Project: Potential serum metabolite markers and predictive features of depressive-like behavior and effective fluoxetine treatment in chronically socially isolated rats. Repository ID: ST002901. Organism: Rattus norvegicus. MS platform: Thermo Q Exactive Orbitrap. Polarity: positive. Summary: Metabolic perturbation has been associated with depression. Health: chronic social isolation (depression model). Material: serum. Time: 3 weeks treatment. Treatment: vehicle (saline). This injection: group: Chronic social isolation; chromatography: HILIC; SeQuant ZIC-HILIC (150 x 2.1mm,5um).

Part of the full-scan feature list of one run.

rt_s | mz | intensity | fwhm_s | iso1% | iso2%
17 | 83.040 | 3.9e4 | 29 | - | -
21 | 84.057 | 4.3e5 | 21 | - | -
21 | 342.336 | 3.7e5 | 18 | 22 | -
21 | 105.042 | 3.3e5 | 46 | - | -
21 | 366.336 | 1.9e5 | 18 | 27 | -
21 | 370.367 | 1.8e5 | 18 | 22 | -
21 | 390.336 | 1.3e5 | 18 | 20 | -
31 | 83.052 | 8.5e4 | 36 | - | -
35 | 61.040 | 7.4e5 | 14 | - | -
35 | 118.086 | 7.1e5 | 14 | - | -
35 | 83.076 | 2.5e4 | 25 | - | -
38 | 88.076 | 1.8e5 | 25 | - | -
38 | 96.057 | 2.3e4 | 25 | - | -
42 | 83.040 | 3.9e4 | 14 | - | -
46 | 183.101 | 1.1e6 | 14 | - | -
49 | 896.767 | 2.5e5 | 21 | - | -
49 | 898.782 | 1.7e5 | 24 | - | -
53 | 445.366 | 1.4e6 | 10 | 35 | -
53 | 706.610 | 9.2e5 | 13 | 50 | -
53 | 599.502 | 1.3e5 | 17 | - | -
56 | 319.226 | 1.6e6 | 13 | - | -
56 | 335.221 | 1.3e6 | 10 | - | -
56 | 325.215 | 1.3e6 | 17 | - | -
56 | 299.199 | 1.3e6 | 10 | - | -
56 | 671.574 | 1.3e6 | 10 | 51 | -
56 | 333.205 | 1.0e6 | 10 | - | -
56 | 117.070 | 1.0e6 | 10 | - | -
56 | 119.085 | 9.9e5 | 17 | - | -
56 | 131.085 | 9.4e5 | 10 | - | -
56 | 351.215 | 7.0e5 | 20 | - | -
56 | 161.132 | 6.5e5 | 13 | - | -
56 | 279.231 | 6.4e5 | 24 | - | -
56 | 193.122 | 6.1e5 | 17 | - | -
56 | 115.054 | 6.0e5 | 13 | - | -
56 | 149.096 | 5.7e5 | 10 | - | -
56 | 105.070 | 5.6e5 | 10 | - | -
56 | 343.226 | 5.6e5 | 17 | - | -
56 | 135.116 | 5.2e5 | 10 | - | -
56 | 165.091 | 5.2e5 | 13 | - | -
56 | 133.101 | 5.0e5 | 10 | - | -
56 | 145.101 | 4.9e5 | 13 | - | -
56 | 193.158 | 4.8e5 | 13 | - | -
56 | 121.101 | 4.8e5 | 10 | - | -
56 | 128.062 | 4.5e5 | 17 | - | -
56 | 233.153 | 4.4e5 | 10 | - | -
56 | 267.171 | 4.0e5 | 20 | - | -
56 | 109.101 | 3.7e5 | 13 | - | -
56 | 207.057 | 3.5e5 | 17 | - | -
56 | 107.085 | 3.5e5 | 10 | - | -
56 | 123.116 | 3.3e5 | 10 | - | -
56 | 151.111 | 3.3e5 | 10 | - | -
56 | 152.070 | 3.2e5 | 13 | - | -
56 | 205.122 | 2.7e5 | 17 | - | -
56 | 132.080 | 2.7e5 | 13 | - | -
56 | 219.137 | 2.6e5 | 10 | - | -
56 | 200.164 | 1.9e5 | 17 | - | -
56 | 289.215 | 1.8e5 | 17 | - | -
56 | 167.106 | 1.6e5 | 13 | - | -
56 | 139.075 | 1.5e5 | 13 | - | -
56 | 111.080 | 1.5e5 | 17 | - | -
56 | 137.096 | 1.5e5 | 17 | - | -
56 | 197.117 | 1.4e5 | 21 | - | -
59 | 432.235 | 4.4e5 | 10 | - | -
59 | 169.086 | 4.2e5 | 13 | - | -
59 | 235.168 | 4.1e5 | 13 | - | -
59 | 123.080 | 3.7e5 | 13 | - | -
59 | 73.065 | 3.0e5 | 20 | - | -
59 | 168.102 | 2.8e5 | 20 | - | -
59 | 83.049 | 2.6e5 | 13 | - | -
59 | 391.283 | 2.6e5 | 27 | - | -
59 | 194.117 | 1.6e5 | 20 | - | -
59 | 177.065 | 1.5e5 | 17 | - | -
59 | 353.231 | 1.5e5 | 20 | - | -
59 | 207.137 | 1.4e5 | 20 | - | -
59 | 153.091 | 1.2e5 | 20 | - | -
59 | 251.185 | 1.2e5 | 24 | - | -
59 | 209.117 | 9.9e4 | 27 | - | -
63 | 61.040 | 1.7e6 | 14 | - | -
63 | 60.045 | 1.5e6 | 14 | - | -
63 | 84.057 | 1.1e6 | 20 | - | -
63 | 300.201 | 1.1e6 | 14 | - | -
63 | 114.091 | 8.5e5 | 14 | - | -
63 | 344.227 | 7.1e5 | 14 | - | -
63 | 139.111 | 3.9e5 | 20 | - | -
63 | 102.066 | 3.8e5 | 20 | - | -
63 | 874.781 | 3.6e5 | 14 | 52 | -
63 | 226.143 | 3.6e5 | 10 | - | -
63 | 627.533 | 3.3e5 | 17 | - | -
63 | 128.107 | 2.5e5 | 20 | - | -
63 | 67.042 | 2.4e5 | 53 | - | -
63 | 212.128 | 2.2e5 | 14 | - | -
63 | 227.127 | 2.2e5 | 20 | - | -
63 | 125.096 | 2.1e5 | 24 | - | -
63 | 101.071 | 2.0e5 | 17 | - | -
63 | 170.117 | 1.9e5 | 14 | - | -
63 | 284.330 | 1.7e5 | 20 | - | -
63 | 224.128 | 1.4e5 | 17 | - | -
63 | 180.101 | 1.2e5 | 10 | - | -
63 | 144.080 | 9.3e4 | 41 | - | -
63 | 166.086 | 8.5e4 | 20 | - | -
63 | 476.304 | 7.5e4 | 31 | - | -
63 | 141.102 | 4.8e4 | 24 | - | -
66 | 210.148 | 1.6e6 | 14 | - | -
66 | 208.133 | 2.6e5 | 14 | - | -
66 | 366.336 | 2.1e5 | 27 | - | -
66 | 192.138 | 1.8e5 | 17 | - | -
66 | 370.367 | 1.6e5 | 10 | - | -
66 | 83.052 | 1.2e5 | 27 | - | -
66 | 343.339 | 9.4e4 | 38 | - | -
66 | 461.397 | 8.2e4 | 10 | - | -
70 | 225.049 | 1.0e6 | 14 | - | -
70 | 223.169 | 7.1e5 | 10 | - | -
70 | 142.077 | 5.7e5 | 17 | - | -
70 | 141.070 | 3.7e5 | 24 | - | -
70 | 204.057 | 2.9e5 | 17 | - | -
70 | 170.072 | 2.1e5 | 14 | - | -
70 | 169.064 | 1.4e5 | 14 | - | -
70 | 108.081 | 6.5e4 | 17 | - | -
73 | 216.101 | 1.4e5 | 17 | - | -
77 | 183.101 | 1.4e6 | 14 | - | -
77 | 251.084 | 8.1e5 | 14 | 11 | -
77 | 236.083 | 7.1e5 | 11 | - | -
77 | 388.132 | 5.3e5 | 21 | - | -
77 | 151.086 | 2.4e5 | 14 | - | -
77 | 158.096 | 1.7e5 | 17 | - | -
77 | 111.055 | 1.7e5 | 14 | - | -
80 | 202.086 | 1.7e6 | 14 | 13 | -
80 | 333.205 | 3.5e5 | 17 | 21 | -
80 | 335.221 | 2.9e5 | 17 | - | -
80 | 299.199 | 2.9e5 | 20 | - | -
80 | 155.070 | 2.6e5 | 14 | - | -
80 | 120.044 | 2.6e5 | 20 | - | -
80 | 386.252 | 2.5e5 | 14 | - | -
80 | 317.210 | 2.4e5 | 27 | - | -
80 | 228.159 | 1.9e5 | 14 | - | -
80 | 165.102 | 1.5e5 | 20 | - | -
84 | 205.041 | 1.7e6 | 14 | - | -
84 | 156.101 | 1.6e6 | 14 | - | -
84 | 177.046 | 1.5e6 | 14 | - | -
84 | 225.048 | 1.2e6 | 14 | - | -
84 | 219.076 | 1.1e6 | 14 | - | -
84 | 166.086 | 8.3e5 | 14 | - | -
84 | 410.160 | 7.5e5 | 21 | - | -
84 | 281.112 | 7.4e5 | 14 | - | -
84 | 214.143 | 6.5e5 | 17 | - | -
84 | 163.030 | 6.2e5 | 24 | - | -
84 | 207.038 | 5.7e5 | 14 | - | -
84 | 179.025 | 5.3e5 | 24 | - | -
84 | 208.042 | 5.2e5 | 20 | - | -
84 | 142.077 | 4.8e5 | 14 | - | -
84 | 141.069 | 4.7e5 | 14 | - | -
84 | 200.127 | 4.5e5 | 13 | - | -
84 | 424.304 | 4.4e5 | 10 | - | -
84 | 193.060 | 4.3e5 | 14 | - | -
84 | 299.122 | 4.3e5 | 21 | - | -
84 | 238.062 | 4.3e5 | 17 | - | -
84 | 358.168 | 3.7e5 | 20 | - | -
84 | 120.080 | 3.4e5 | 14 | - | -
84 | 341.210 | 2.8e5 | 14 | - | -
84 | 270.169 | 2.1e5 | 10 | - | -
84 | 154.086 | 2.0e5 | 17 | - | -
84 | 268.190 | 1.9e5 | 10 | - | -
84 | 242.138 | 1.8e5 | 17 | - | -
84 | 168.101 | 1.6e5 | 20 | - | -
84 | 181.041 | 1.6e5 | 17 | - | -
84 | 212.149 | 1.6e5 | 14 | - | -
84 | 282.169 | 1.5e5 | 17 | - | -
84 | 222.112 | 1.3e5 | 14 | - | -
84 | 254.174 | 1.3e5 | 10 | - | -
84 | 60.019 | 1.3e5 | 33 | - | -
84 | 216.122 | 1.3e5 | 27 | - | -
84 | 193.041 | 1.3e5 | 30 | - | -
84 | 228.122 | 1.2e5 | 20 | - | -
84 | 235.168 | 1.1e5 | 14 | - | -
84 | 368.242 | 9.2e4 | 17 | - | -
84 | 182.096 | 9.1e4 | 37 | - | -
84 | 356.124 | 8.6e4 | 17 | - | -
84 | 286.164 | 5.8e4 | 30 | - | -
84 | 226.107 | 5.6e4 | 27 | - | -
84 | 164.107 | 5.3e4 | 14 | - | -
84 | 300.180 | 4.7e4 | 24 | - | -
84 | 167.106 | 4.4e4 | 23 | - | -
87 | 144.982 | 1.4e6 | 60 | - | -
87 | 267.133 | 1.3e6 | 17 | - | -
87 | 151.096 | 1.2e6 | 13 | - | -
87 | 245.138 | 1.1e6 | 17 | - | -
87 | 168.123 | 7.7e5 | 20 | - | -
87 | 195.122 | 7.1e5 | 14 | - | -
87 | 239.138 | 3.9e5 | 10 | - | -
87 | 184.096 | 3.2e5 | 17 | - | -
87 | 173.079 | 1.7e5 | 17 | - | -
87 | 134.096 | 1.5e5 | 26 | - | -
87 | 563.263 | 1.5e5 | 13 | - | -
87 | 251.185 | 1.2e5 | 20 | - | -
90 | 239.148 | 1.4e6 | 13 | - | -
90 | 351.215 | 6.5e5 | 16 | 23 | -
90 | 107.070 | 5.9e5 | 13 | - | -
90 | 226.143 | 5.4e5 | 13 | - | -
90 | 124.039 | 4.8e5 | 10 | - | -
90 | 297.144 | 4.0e5 | 20 | - | -
